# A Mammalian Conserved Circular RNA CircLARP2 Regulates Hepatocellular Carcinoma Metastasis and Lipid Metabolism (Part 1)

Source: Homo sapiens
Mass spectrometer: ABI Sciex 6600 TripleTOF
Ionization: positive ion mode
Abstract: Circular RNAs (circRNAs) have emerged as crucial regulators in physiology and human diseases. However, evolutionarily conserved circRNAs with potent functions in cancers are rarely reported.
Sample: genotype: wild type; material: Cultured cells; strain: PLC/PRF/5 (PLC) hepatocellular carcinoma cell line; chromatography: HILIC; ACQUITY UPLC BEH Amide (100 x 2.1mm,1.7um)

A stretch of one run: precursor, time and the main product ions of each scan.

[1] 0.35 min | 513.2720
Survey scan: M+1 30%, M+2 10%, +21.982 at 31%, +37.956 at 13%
- S (> 40 %): 89.053, 307.093, 457.203

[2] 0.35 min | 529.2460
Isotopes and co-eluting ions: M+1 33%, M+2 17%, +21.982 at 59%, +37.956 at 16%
- S (> 40 %): 529.243, 529.252

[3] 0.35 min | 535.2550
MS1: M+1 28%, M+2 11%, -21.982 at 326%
- S (> 40 %): 329.089, 329.112, 535.256

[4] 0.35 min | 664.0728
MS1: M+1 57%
- S (> 40 %): 535.253

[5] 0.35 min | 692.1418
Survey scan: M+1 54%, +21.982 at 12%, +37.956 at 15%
- S (> 40 %): 692.142
- M (10–40 %): 692.201

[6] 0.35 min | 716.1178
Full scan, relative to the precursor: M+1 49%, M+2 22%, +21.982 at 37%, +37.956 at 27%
- S (> 40 %): 672.122
- M (10–40 %): 672.089

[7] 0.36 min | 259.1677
- S (> 40 %): 161.087, 203.102

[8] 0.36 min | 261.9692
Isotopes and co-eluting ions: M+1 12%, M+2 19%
- S (> 40 %): 116.052
- M (10–40 %): 59.989, 88.019

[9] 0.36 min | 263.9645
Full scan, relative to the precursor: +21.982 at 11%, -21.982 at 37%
- S (> 40 %): 88.022, 116.051, 118.048
- M (10–40 %): 59.987, 101.061, 168.990, 207.028, 220.091

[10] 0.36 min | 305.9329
- S (> 40 %): 59.987, 59.994, 88.021, 109.920, 116.049, 194.006, 225.960, 225.979

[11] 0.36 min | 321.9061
- S (> 40 %): 81.071, 88.014, 95.086, 169.006, 281.057

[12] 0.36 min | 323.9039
- S (> 40 %): 45.033, 46.066, 107.089

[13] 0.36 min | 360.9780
- S (> 40 %): 88.017, 116.043, 116.054
- M (10–40 %): 129.026

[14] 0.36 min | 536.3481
- S (> 40 %): 281.043
- M (10–40 %): 46.069, 147.053, 221.074, 223.070, 281.071, 297.082, 326.974, 329.079, 341.006, 341.032, 415.031, 415.042, 435.213, 435.242, 491.285, 503.113, 503.132

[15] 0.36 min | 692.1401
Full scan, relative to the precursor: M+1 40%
- S (> 40 %): 692.150, 692.187

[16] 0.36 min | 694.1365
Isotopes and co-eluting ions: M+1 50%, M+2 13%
- S (> 40 %): 694.136
- W (≤ 10 %): 373.024, 419.069, 419.095, 578.138, 578.155, 632.098, 650.176, 691.950, 691.987, 692.020

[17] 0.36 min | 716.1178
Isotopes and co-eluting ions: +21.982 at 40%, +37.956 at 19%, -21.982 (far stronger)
- S (> 40 %): 672.130, 694.147, 716.125
- M (10–40 %): 395.027, 672.093, 672.155, 675.299, 694.125

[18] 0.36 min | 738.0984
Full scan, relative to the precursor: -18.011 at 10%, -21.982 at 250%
- S (> 40 %): 738.102, 738.125
- M (10–40 %): 738.044, 738.071, 738.170

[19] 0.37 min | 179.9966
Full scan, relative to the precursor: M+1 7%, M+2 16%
- S (> 40 %): 59.989, 88.019
- M (10–40 %): 116.049
- W (≤ 10 %): 45.030, 45.039, 137.067

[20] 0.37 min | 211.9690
- S (> 40 %): 59.990, 88.017, 88.022, 116.057
- M (10–40 %): 45.031, 89.060, 116.043, 138.089, 141.054

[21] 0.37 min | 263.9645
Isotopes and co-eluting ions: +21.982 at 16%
- S (> 40 %): 59.992, 88.021, 90.012, 101.059, 116.048, 175.089, 207.032

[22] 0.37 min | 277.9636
- S (> 40 %): 77.002, 116.055

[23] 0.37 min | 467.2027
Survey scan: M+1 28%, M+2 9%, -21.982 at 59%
- S (> 40 %): 198.966, 311.088, 355.067, 355.099, 467.209
- M (10–40 %): 242.949

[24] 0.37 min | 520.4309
- S (> 40 %): 520.432
- M (10–40 %): 46.066, 282.050, 351.301, 351.320, 363.157, 417.353, 473.420, 473.447

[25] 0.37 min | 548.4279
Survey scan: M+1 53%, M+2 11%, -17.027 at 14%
- S (> 40 %): 379.292, 379.325, 548.425
- M (10–40 %): 123.117, 351.320, 520.406, 520.428, 520.451

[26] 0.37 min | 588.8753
- S (> 40 %): 225.986

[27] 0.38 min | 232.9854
- S (> 40 %): 161.083, 162.082
- M (10–40 %): 133.079, 134.094, 160.083, 162.100, 188.034

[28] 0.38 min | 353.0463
- S (> 40 %): 273.102
- M (10–40 %): 116.055

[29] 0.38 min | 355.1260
- S (> 40 %): 261.026
- M (10–40 %): 273.086
- W (≤ 10 %): 109.029, 141.073, 142.938, 152.068, 152.993, 153.017, 168.063, 169.061, 169.072, 180.064, 181.066, 197.059, 217.095, 271.083, 337.060, 355.130

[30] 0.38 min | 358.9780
- S (> 40 %): 116.046
- M (10–40 %): 88.019, 211.958, 342.083
